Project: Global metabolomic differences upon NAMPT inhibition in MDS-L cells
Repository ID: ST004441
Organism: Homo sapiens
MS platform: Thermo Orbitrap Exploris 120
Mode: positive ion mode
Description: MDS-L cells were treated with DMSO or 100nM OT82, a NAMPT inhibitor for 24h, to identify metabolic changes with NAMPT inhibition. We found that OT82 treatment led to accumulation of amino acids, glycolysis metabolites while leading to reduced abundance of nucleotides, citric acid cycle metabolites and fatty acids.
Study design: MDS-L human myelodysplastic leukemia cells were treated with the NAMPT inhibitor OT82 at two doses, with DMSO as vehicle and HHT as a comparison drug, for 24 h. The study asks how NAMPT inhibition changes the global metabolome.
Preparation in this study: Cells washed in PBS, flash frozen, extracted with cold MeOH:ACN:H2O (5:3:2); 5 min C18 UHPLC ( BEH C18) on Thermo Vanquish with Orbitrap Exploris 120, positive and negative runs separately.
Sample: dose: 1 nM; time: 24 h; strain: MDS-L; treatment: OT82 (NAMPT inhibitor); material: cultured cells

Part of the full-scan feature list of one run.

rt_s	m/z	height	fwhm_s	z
73	114.967	3.5e4	16	-
73	68.994	1.2e5	43	-
74	71.029	6.9e4	20	-
74	91.009	3.9e4	26	-
74	84.081	9.5e4	48	-
74	101.012	6.7e4	3	-
74	174.977	5.9e4	38	-
74	169.998	4.2e4	39	-
74	112.528	1.7e5	52	-
74	183.988	4.7e4	22	-
74	177.477	3.3e4	13	-
74	79.498	3.1e4	28	-
75	176.013	9.1e4	47	-
75	90.055	8.4e4	37	-
75	405.239	9.8e4	65	-
75	120.024	6.4e4	39	-
75	101.011	5.2e4	8	-
75	105.016	3.3e4	43	-
75	145.035	8.8e4	52	-
75	98.060	3.7e4	36	-
75	155.975	3.5e4	49	-
75	85.065	3.2e4	12	-
76	172.996	2.8e4	4	-
76	113.528	9.2e4	53	-
76	86.506	2.8e4	46	-
76	158.003	3.7e5	51	-
76	131.974	2.9e5	54	-
77	112.520	6.7e4	5	-
77	177.973	3.2e4	38	-
77	167.013	9.8e4	59	-
77	154.967	7.8e4	51	-
77	188.979	2.9e4	42	-
77	160.966	2.9e4	38	-
77	133.068	2.8e4	20	-
77	125.964	2.8e4	39	-
78	126.055	1.4e5	66	-
78	445.120	5.5e4	59	-
78	128.971	3.2e4	39	-
78	159.965	1.4e5	41	-
78	83.038	8.4e4	42	-
78	151.035	8.4e4	54	-
78	130.008	7.8e4	42	-
78	259.154	3.9e4	59	-
78	113.060	4.9e4	59	-
78	271.227	4.6e4	60	-
78	207.985	4.3e4	40	-
78	97.992	2.9e4	33	-
79	343.212	3.4e5	67	-
79	223.064	1.0e5	52	-
79	175.977	4.4e4	36	-
79	120.027	3.9e4	4	-
79	159.962	9.6e4	40	-
79	142.961	3.1e4	18	-
80	135.907	4.5e4	54	-
80	99.056	2.9e4	50	-
80	117.055	9.3e4	53	-
80	120.089	7.0e4	63	-
80	162.967	6.0e4	52	-
80	170.488	2.9e4	17	-
80	140.070	2.9e4	3	-
80	258.887	3.1e4	34	-
80	88.004	6.1e4	47	-
80	299.062	4.0e4	45	-
80	371.101	3.2e4	49	-
81	77.999	2.4e5	52	-
81	144.957	7.3e4	51	-
81	87.081	3.3e5	47	-
81	87.004	3.7e5	49	-
81	135.081	7.9e4	54	-
81	288.196	2.7e4	17	-
81	180.990	5.7e4	51	-
81	119.030	4.5e4	19	-
81	172.996	3.2e4	2	-
81	185.989	2.8e4	51	-
82	145.954	3.1e4	46	-
82	200.991	3.0e4	1	-
82	110.542	1.0e5	42	-
82	130.905	8.8e4	56	-
82	153.959	2.8e4	43	-
83	114.972	3.0e5	47	-
83	118.528	2.7e5	53	-
83	129.055	6.4e4	37	-
83	139.982	5.6e4	26	-
83	140.962	4.3e4	38	-
83	198.001	3.8e4	39	-
83	252.886	3.9e4	24	-
83	101.096	1.7e5	48	-
83	83.039	4.6e4	6	-
83	163.060	4.2e4	52	-
83	224.988	3.6e4	39	-
83	106.086	6.7e4	62	-
83	82.022	4.5e4	25	-
83	167.055	3.2e4	51	-
84	70.013	4.2e5	44	-
84	283.263	7.1e4	64	-
84	101.012	6.6e4	2	-
84	106.520	6.2e4	9	-
84	226.954	5.7e4	36	-
84	112.520	5.3e4	8	-
84	146.081	4.0e4	61	-
84	163.940	4.4e4	37	-
84	221.154	3.2e4	56	-
84	143.959	7.0e4	53	-
84	208.944	4.7e4	30	-
84	92.522	5.1e4	24	-
84	241.884	3.3e4	25	-
84	129.066	3.2e4	30	-
85	132.004	3.7e4	17	-
85	125.986	2.2e5	56	-
85	297.082	1.2e5	49	-
85	170.488	3.4e4	17	-
86	276.897	5.1e4	37	-
86	185.081	3.9e4	56	-
86	157.974	3.2e4	28	-
86	254.378	2.8e4	12	-
86	159.969	4.2e5	52	-
86	120.081	2.2e5	11	-
86	110.522	1.2e5	4	-
86	111.044	3.4e4	24	-
86	97.534	3.4e4	6	-
86	146.982	3.2e4	4	-
86	172.996	2.8e4	5	-
86	200.972	2.8e5	53	-
86	270.887	3.3e4	43	-
86	69.994	3.0e4	8	-
86	189.008	2.9e4	42	-
86	344.215	7.8e4	64	-
86	150.014	7.5e4	53	-
86	304.892	3.9e4	29	-
86	293.855	3.6e4	43	-
87	130.967	5.0e5	43	1
87	156.966	2.4e5	42	-
87	128.904	1.0e5	55	-
87	266.884	1.0e5	23	-
87	317.900	4.8e4	34	-
87	199.996	3.3e4	37	-
87	223.988	2.7e5	55	1
87	142.962	3.3e4	14	-
87	121.065	5.1e5	60	-
87	236.939	1.9e5	39	-
87	115.039	9.8e4	60	-
87	101.012	8.9e4	6	-
87	140.996	7.0e4	56	-
87	104.542	6.7e4	43	-
87	117.935	4.7e4	36	-
87	128.019	4.3e4	30	-
87	140.070	3.1e4	2	-
87	183.988	5.4e4	13	-
87	99.034	3.8e4	29	-
87	301.888	3.6e4	32	-
88	139.963	5.7e4	45	-
89	88.023	1.2e5	23	-
89	83.086	5.0e4	53	-
89	163.965	3.8e4	36	-
89	142.991	3.6e4	21	-
89	259.894	3.3e4	27	-
89	201.972	3.2e4	50	-
89	101.060	5.4e4	44	-
89	73.065	3.8e4	21	-
89	117.530	2.9e4	6	-
89	292.376	1.4e5	31	-
89	261.891	4.1e4	23	-
89	291.378	3.8e4	16	-
90	91.028	1.3e5	49	-
90	162.998	7.8e4	32	-
90	91.054	3.4e4	46	-
90	172.996	3.0e4	4	-
90	255.376	9.5e4	18	-
90	96.961	6.3e4	48	-
90	606.921	5.2e4	51	-
90	265.886	3.8e4	5	-
90	128.042	3.8e4	59	-
90	299.258	2.8e4	57	-
90	186.981	1.5e5	56	-
90	101.012	6.6e4	3	-
90	246.370	2.9e4	27	-
91	93.034	2.8e4	39	-
91	143.997	9.1e4	56	-
91	184.986	3.7e5	56	-
91	283.370	3.2e4	12	-
92	73.532	1.5e5	37	-
92	110.522	1.1e5	9	-
92	161.970	8.0e4	52	-
92	264.381	3.5e4	9	-
92	184.485	3.4e4	12	-
92	200.000	3.3e4	32	-
92	103.039	1.6e5	51	-
92	146.053	4.7e4	56	-
93	217.003	5.8e4	42	-
93	120.027	2.9e4	11	-
93	127.039	4.6e5	67	-
93	282.910	3.9e4	42	-
93	120.526	5.2e4	46	-
94	146.982	2.9e4	2	-
94	183.988	4.7e4	10	-
94	112.520	5.3e4	3	-
94	172.996	3.1e4	10	-
95	170.096	1.8e5	65	-
95	131.904	1.2e5	56	-
95	254.378	3.0e4	7	-
95	115.050	3.0e4	51	-
95	146.982	2.9e4	4	-
96	133.050	3.2e4	49	-
96	112.520	4.6e4	2	-
96	259.402	5.1e4	22	-
97	101.012	6.0e4	3	-
97	112.021	2.9e4	17	-
97	85.029	3.7e4	50	-
98	275.889	1.5e5	38	-
98	254.949	8.8e4	36	-
98	135.945	3.5e4	6	-
98	140.071	3.0e4	15	-
99	303.884	2.4e5	32	-
99	177.975	3.1e4	36	-
99	99.044	8.0e4	54	-
99	197.993	2.9e4	40	-
99	183.102	2.8e4	56	-
100	112.039	3.5e4	53	-
100	110.522	9.1e4	5	-
100	160.097	3.2e4	57	-
100	111.044	3.1e4	18	-
100	133.905	5.3e4	53	-
101	184.961	8.3e4	39	-
101	124.039	1.3e5	65	-
101	129.055	7.0e4	3	-
101	464.082	2.8e4	1	-
101	194.118	4.1e5	2	1
102	204.967	1.6e5	41	-
102	143.034	1.1e5	66	-
102	80.050	1.3e5	7	-
102	210.112	5.2e4	2	-
103	247.167	4.6e5	1	1
103	361.222	1.8e5	67	-
103	242.100	1.3e5	2	-
103	124.087	2.8e4	1	-
103	155.107	2.7e4	57	-
103	173.078	2.4e5	1	-
103	187.960	5.4e4	37	-
103	151.097	4.2e4	2	-
103	316.804	1.1e5	1	-
103	227.983	6.8e4	25	-
103	208.133	5.8e4	1	-
103	178.123	5.6e4	2	-
103	243.183	9.1e4	1	-
103	184.058	6.0e4	4	-
103	100.112	4.6e4	53	-
103	119.030	2.8e4	10	-
104	199.988	4.5e5	44	-
104	149.956	3.5e5	35	-
104	256.850	1.1e5	1	-
104	230.140	5.1e4	1	-
104	148.958	4.5e4	10	-
104	263.684	2.3e5	1	-
104	263.935	1.1e5	1	-
104	712.077	5.0e5	1	-
104	830.589	4.7e5	1	3
104	621.319	4.6e5	1	-
104	828.591	4.1e5	1	-
104	709.648	3.5e5	1	-
104	712.650	3.1e5	1	-
104	711.934	2.4e5	1	-
104	195.123	2.0e5	1	-
104	623.569	1.8e5	1	-
104	623.319	1.7e5	2	2
104	623.193	1.6e5	1	-
104	830.422	1.6e5	1	-
104	712.793	1.5e5	1	-
104	267.784	1.3e5	1	-
104	267.985	1.2e5	2	-
104	166.086	8.6e4	2	-
104	334.479	8.2e4	2	-
104	192.138	8.0e4	1	-
104	242.175	5.5e4	1	-
104	222.112	4.3e4	12	-
104	839.742	4.1e4	1	-
104	712.507	5.1e5	2	-
104	217.105	4.9e5	1	-
104	232.154	3.4e5	1	1
104	623.444	2.6e5	1	-
104	708.655	1.6e5	1	-
104	708.225	1.6e5	1	-
104	324.621	9.2e4	1	-
104	623.068	5.3e4	1	-
104	258.979	3.4e4	1	-
104	231.084	2.7e4	3	-
105	298.097	5.0e5	1	-
105	157.084	3.7e5	4	-
105	314.092	1.5e5	1	-
105	708.368	1.5e5	1	-
105	708.511	1.4e5	1	-
105	826.596	1.1e5	1	-
105	826.429	1.0e5	1	-
105	299.695	8.5e4	1	-
105	288.688	6.4e4	1	-
105	133.975	6.2e4	50	-
105	304.865	5.6e4	1	-
105	292.192	4.5e5	1	2
105	256.175	3.3e5	1	-
105	290.791	2.9e5	1	-
105	347.226	2.2e5	1	-
105	363.237	2.0e5	1	-
105	389.253	1.5e5	1	-
105	347.427	1.4e5	1	-
105	284.207	1.4e5	1	-
105	336.887	1.3e5	1	-
105	195.993	1.2e5	52	-
105	146.118	1.1e5	1	-
105	336.720	9.1e4	1	3
105	289.691	8.1e4	1	-
105	299.946	6.9e4	1	-
105	173.030	4.3e4	6	-
105	231.170	3.4e4	1	-
105	116.524	3.4e4	5	-
105	294.861	4.9e5	1	3
105	292.443	3.0e5	1	-
105	290.591	2.8e5	1	-
105	176.074	2.3e5	2	-
105	275.110	2.2e5	1	-
105	362.987	1.7e5	1	2
105	347.628	8.7e4	1	-
105	83.060	6.8e4	2	-
105	112.967	5.5e4	51	-
105	187.094	4.8e4	2	-
106	115.964	3.2e5	8	-
106	109.023	1.4e5	6	-
106	319.399	1.0e5	1	-
106	139.988	9.1e4	5	-
106	178.086	4.4e4	60	-
106	269.211	4.1e4	59	-
106	110.522	2.3e5	6	-
106	156.991	2.3e5	6	-
106	313.397	1.7e5	1	-
106	117.960	1.4e5	5	-
106	426.218	1.1e5	18	-
106	328.454	1.1e5	1	-
106	158.986	1.0e5	6	-
106	129.055	6.8e4	4	-
106	102.536	5.1e4	4	-
106	224.128	4.2e4	13	-
106	328.704	4.2e4	1	-
106	365.194	4.1e4	24	-
106	180.102	9.9e4	1	-
106	169.084	9.2e4	1	-
106	114.074	9.2e4	49	-
106	99.081	8.0e4	2	-
106	140.068	6.8e4	5	-
106	115.076	6.3e4	8	-
106	112.518	6.1e4	4	-
106	181.988	3.8e4	8	-
106	327.201	4.1e5	1	1
106	342.875	1.4e5	1	-
106	201.110	1.3e5	1	-
106	135.102	1.2e5	2	-
106	319.136	1.1e5	1	-
106	157.989	8.6e4	8	-
106	231.916	6.2e4	4	-
106	170.469	6.2e4	5	-
106	169.086	4.6e4	3	-
107	249.157	4.2e5	1	-
107	316.212	3.7e5	1	-
107	246.170	3.0e5	1	-
107	332.871	2.6e5	1	-
107	227.089	2.1e5	1	-
107	211.094	6.0e4	2	-
107	138.055	5.5e4	5	-
107	217.097	5.0e5	1	-
107	659.748	4.7e5	1	-
107	714.978	4.4e5	1	-
107	779.338	3.8e5	1	-
107	779.884	3.6e5	1	-
107	393.210	3.6e5	1	-
107	952.411	3.6e5	1	-
107	659.671	3.6e5	1	-
107	788.878	2.7e5	1	-
107	857.171	2.6e5	1	2
107	371.228	2.4e5	1	-
107	952.857	2.3e5	1	-
107	696.188	2.2e5	1	-
107	775.996	1.7e5	1	-
107	830.593	1.5e5	1	-
107	225.110	1.2e5	2	-
107	358.207	1.0e5	2	-
107	659.903	4.4e5	1	-
107	932.943	3.8e5	1	-
107	932.884	3.7e5	1	-
107	952.633	3.3e5	1	-
107	788.946	2.8e5	1	-
107	779.247	2.5e5	1	-
107	910.089	2.1e5	1	-
107	881.393	2.0e5	1	-
107	789.011	2.0e5	1	-
107	910.245	1.7e5	1	-
107	933.295	1.4e5	1	-
107	933.060	2.3e5	1	-
107	747.639	2.1e5	1	-
107	881.278	1.7e5	1	-
108	520.333	3.9e5	1	-
108	108.518	1.7e5	54	-
109	362.242	4.3e5	1	-
109	340.259	3.9e5	2	-
